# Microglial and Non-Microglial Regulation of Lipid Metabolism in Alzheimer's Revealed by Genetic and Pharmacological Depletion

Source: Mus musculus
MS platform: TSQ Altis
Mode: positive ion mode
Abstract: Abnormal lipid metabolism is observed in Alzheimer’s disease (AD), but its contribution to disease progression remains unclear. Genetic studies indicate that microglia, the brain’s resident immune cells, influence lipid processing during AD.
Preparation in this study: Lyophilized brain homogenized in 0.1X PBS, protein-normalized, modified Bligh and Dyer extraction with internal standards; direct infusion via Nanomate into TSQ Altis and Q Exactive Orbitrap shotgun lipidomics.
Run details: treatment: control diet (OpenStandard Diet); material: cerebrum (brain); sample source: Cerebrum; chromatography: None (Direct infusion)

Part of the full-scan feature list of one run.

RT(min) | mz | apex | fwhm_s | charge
0.03 | 364.3 | 7.5e5 | 3 | -
0.03 | 524.2 | 5.1e5 | 3 | -
0.04 | 266.1 | 8.0e5 | 3 | -
0.04 | 457.3 | 3.5e5 | 3 | -
0.05 | 293.1 | 1.1e6 | 3 | -
0.05 | 462.3 | 5.6e5 | 2 | -
0.05 | 557.5 | 2.7e4 | 3 | -
0.07 | 459.3 | 4.8e5 | 3 | -
0.07 | 461.4 | 4.5e5 | 2 | -
0.07 | 460.3 | 4.1e5 | 3 | -
0.07 | 550.5 | 2.5e5 | 4 | -
0.08 | 401.2 | 4.3e5 | 3 | -
0.08 | 572.4 | 1.2e5 | 3 | -
0.09 | 383.2 | 9.6e5 | 3 | 1
0.09 | 317.1 | 9.0e5 | 3 | 1
0.09 | 544.3 | 4.9e5 | 3 | 1
0.09 | 543.3 | 4.0e5 | 3 | -
0.09 | 316.3 | 3.4e5 | 3 | -
0.09 | 382.3 | 3.0e5 | 3 | -
0.09 | 584.1 | 3.3e4 | 10 | -
0.09 | 373.9 | 1.6e4 | 8 | -
0.11 | 562.3 | 6.3e5 | 3 | -
0.11 | 563.4 | 4.4e5 | 3 | 1
0.11 | 561.5 | 2.8e5 | 3 | -
0.11 | 565.3 | 1.4e5 | 3 | -
0.11 | 567.1 | 5.4e4 | 13 | -
0.11 | 434.3 | 5.1e4 | 5 | -
0.11 | 583.1 | 2.8e4 | 6 | -
0.12 | 485.2 | 6.1e5 | 3 | 1
0.12 | 483.3 | 5.2e5 | 3 | -
0.12 | 484.3 | 3.7e5 | 3 | -
0.12 | 482.4 | 3.4e5 | 3 | -
0.12 | 487.2 | 2.7e5 | 3 | 1
0.13 | 345.2 | 6.7e5 | 3 | 1
0.13 | 577.7 | 2.8e4 | 5 | -
0.15 | 242.2 | 4.0e5 | 3 | -
0.15 | 411.3 | 3.6e5 | 4 | 1
0.15 | 410.7 | 6.0e4 | 3 | -
0.15 | 555.3 | 4.3e4 | 8 | -
0.15 | 573.6 | 3.5e4 | 7 | -
0.15 | 582.6 | 3.2e4 | 3 | -
0.16 | 422.3 | 3.0e5 | 3 | -
0.16 | 248.2 | 7.9e4 | 3 | -
0.16 | 598.6 | 3.8e4 | 7 | -
0.16 | 515.6 | 2.2e4 | 12 | -
0.17 | 403.3 | 1.2e6 | 3 | 1
0.17 | 405.2 | 1.1e6 | 3 | 1
0.17 | 402.4 | 7.3e5 | 3 | -
0.17 | 535.2 | 5.7e4 | 8 | -
0.17 | 470.1 | 2.4e4 | 5 | -
0.19 | 273.1 | 1.0e6 | 3 | 1
0.19 | 353.2 | 5.5e5 | 3 | -
0.19 | 271.1 | 3.6e5 | 3 | 1
0.19 | 270.2 | 3.4e5 | 3 | -
0.19 | 269.1 | 2.4e5 | 3 | -
0.19 | 459.3 | 1.1e5 | 3 | -
0.19 | 352.2 | 1.0e5 | 3 | -
0.19 | 568.7 | 3.0e4 | 3 | -
0.20 | 475.3 | 7.5e4 | 5 | -
0.20 | 575.0 | 2.7e4 | 10 | -
0.20 | 434.8 | 2.3e4 | 8 | -
0.20 | 580.6 | 1.6e4 | 10 | -
0.21 | 331.2 | 9.4e5 | 3 | -
0.21 | 333.2 | 8.8e5 | 3 | 1
0.21 | 329.2 | 5.3e5 | 3 | -
0.21 | 332.2 | 3.5e5 | 3 | -
0.21 | 330.2 | 2.2e5 | 3 | -
0.21 | 336.1 | 1.4e5 | 5 | -
0.21 | 288.2 | 4.8e4 | 4 | -
0.21 | 398.2 | 4.1e4 | 14 | -
0.21 | 537.0 | 3.6e4 | 6 | -
0.21 | 564.7 | 2.6e4 | 5 | -
0.23 | 215.1 | 2.1e5 | 3 | -
0.23 | 491.3 | 1.7e5 | 5 | -
0.23 | 492.2 | 1.1e5 | 3 | -
0.23 | 573.5 | 2.4e4 | 5 | -
0.24 | 566.3 | 9.0e4 | 3 | -
0.24 | 519.2 | 4.1e4 | 4 | -
0.24 | 576.8 | 3.2e4 | 9 | -
0.25 | 525.3 | 1.3e5 | 3 | -
0.25 | 589.5 | 7.3e4 | 5 | -
0.27 | 237.1 | 2.1e5 | 3 | -
0.27 | 445.3 | 1.1e5 | 4 | -
0.27 | 446.3 | 7.2e4 | 5 | -
0.27 | 500.7 | 1.5e4 | 6 | -
0.28 | 577.4 | 1.5e5 | 4 | 1
0.28 | 576.4 | 1.5e5 | 3 | -
0.28 | 468.3 | 9.1e4 | 3 | -
0.28 | 522.3 | 8.4e4 | 6 | -
0.28 | 409.6 | 4.5e4 | 10 | -
0.28 | 491.5 | 4.3e4 | 13 | -
0.29 | 562.3 | 5.6e4 | 5 | -
0.29 | 375.8 | 1.8e4 | 8 | -
0.31 | 559.3 | 9.9e4 | 4 | 1
0.31 | 558.5 | 5.9e4 | 6 | -
0.31 | 430.9 | 2.7e4 | 5 | -
0.31 | 589.9 | 2.5e4 | 9 | -
0.31 | 473.9 | 1.5e4 | 6 | -
0.32 | 590.6 | 6.6e4 | 3 | -
0.32 | 575.6 | 4.7e4 | 6 | -
